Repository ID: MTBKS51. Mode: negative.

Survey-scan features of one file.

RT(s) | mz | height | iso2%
49 | 173.102 | 5.0e2 | -
50 | 131.043 | 1.0e3 | -
50 | 108.902 | 2.9e2 | -
50 | 128.035 | 1.7e2 | -
50 | 109.039 | 1.2e2 | -
51 | 162.936 | 2.9e3 | -
51 | 208.056 | 1.2e3 | -
51 | 164.939 | 2.9e2 | -
51 | 146.965 | 2.6e2 | -
51 | 194.041 | 1.0e2 | -
51 | 364.841 | 5.1e2 | -
51 | 467.789 | 1.7e2 | -
51 | 500.773 | 1.2e2 | -
51 | 540.729 | 1.0e2 | -
52 | 399.817 | 1.2e2 | -
52 | 355.087 | 1.2e2 | -
52 | 146.044 | 1.1e2 | -
52 | 237.079 | 1.1e2 | -
52 | 456.037 | 1.0e2 | -
53 | 703.957 | 8.9e1 | -
53 | 165.040 | 8.7e1 | -
54 | 299.030 | 1.4e2 | -
54 | 259.021 | 8.4e1 | -
54 | 165.038 | 7.3e1 | -
55 | 316.742 | 1.4e2 | -
55 | 602.998 | 1.3e2 | -
55 | 566.050 | 7.4e1 | -
55 | 215.067 | 7.8e1 | -
56 | 606.070 | 1.2e2 | -
56 | 955.081 | 1.1e2 | -
56 | 274.103 | 1.1e2 | -
56 | 263.889 | 9.6e1 | -
57 | 439.075 | 2.8e3 | -
57 | 404.099 | 1.9e3 | -
57 | 566.152 | 1.0e3 | -
57 | 601.131 | 9.9e2 | -
57 | 781.199 | 9.8e2 | -
57 | 1161.263 | 6.5e2 | 26
57 | 683.224 | 5.0e2 | -
57 | 819.147 | 4.5e2 | -
57 | 440.086 | 4.4e2 | -
57 | 379.082 | 4.4e2 | -
57 | 261.071 | 3.8e2 | -
57 | 539.136 | 3.0e2 | -
57 | 337.074 | 2.7e2 | -
57 | 584.191 | 2.4e2 | -
57 | 1004.215 | 2.1e2 | -
57 | 441.080 | 1.9e2 | -
57 | 575.011 | 1.9e2 | -
57 | 376.034 | 1.8e2 | -
57 | 551.181 | 1.8e2 | -
57 | 917.129 | 1.7e2 | -
57 | 1323.323 | 1.6e2 | -
57 | 920.104 | 1.6e2 | -
57 | 262.063 | 1.6e2 | -
57 | 684.219 | 1.5e2 | -
57 | 845.271 | 1.3e2 | -
57 | 736.133 | 1.2e2 | -
57 | 1297.192 | 1.0e2 | -
57 | 505.058 | 9.8e1 | -
57 | 436.039 | 6.7e2 | -
57 | 422.023 | 6.5e2 | 17
57 | 209.064 | 4.4e2 | -
57 | 643.169 | 3.1e2 | -
57 | 503.158 | 2.9e2 | -
57 | 179.055 | 2.5e2 | -
57 | 764.154 | 1.3e2 | -
57 | 146.046 | 8.4e1 | -
57 | 113.030 | 7.2e1 | -
58 | 341.106 | 9.0e2 | -
58 | 323.027 | 9.0e1 | -
59 | 133.012 | 3.9e2 | -
59 | 115.002 | 1.9e2 | -
60 | 566.048 | 9.0e1 | -
61 | 565.045 | 4.5e2 | -
61 | 232.888 | 9.4e1 | -
69 | 503.160 | 1.1e2 | -
75 | 344.031 | 8.0e1 | -
78 | 422.023 | 5.0e2 | -
79 | 643.168 | 1.1e2 | -
81 | 337.079 | 9.4e1 | -
85 | 437.986 | 7.5e1 | -
85 | 769.968 | 1.1e2 | -
86 | 719.039 | 7.5e1 | -
86 | 1024.145 | 3.4e2 | 43
86 | 741.021 | 8.1e1 | -
86 | 717.050 | 7.8e1 | -
87 | 718.020 | 1.5e2 | -
88 | 703.063 | 2.6e2 | 34
88 | 718.028 | 1.5e2 | -
88 | 769.978 | 7.3e1 | -
88 | 272.086 | 1.7e2 | -
88 | 665.112 | 1.2e2 | -
88 | 456.949 | 9.5e1 | -
88 | 457.960 | 8.1e1 | -
88 | 307.081 | 7.7e1 | -
89 | 306.074 | 5.6e2 | -
89 | 666.078 | 1.4e2 | -
89 | 667.079 | 1.1e2 | -
89 | 344.033 | 1.1e2 | -
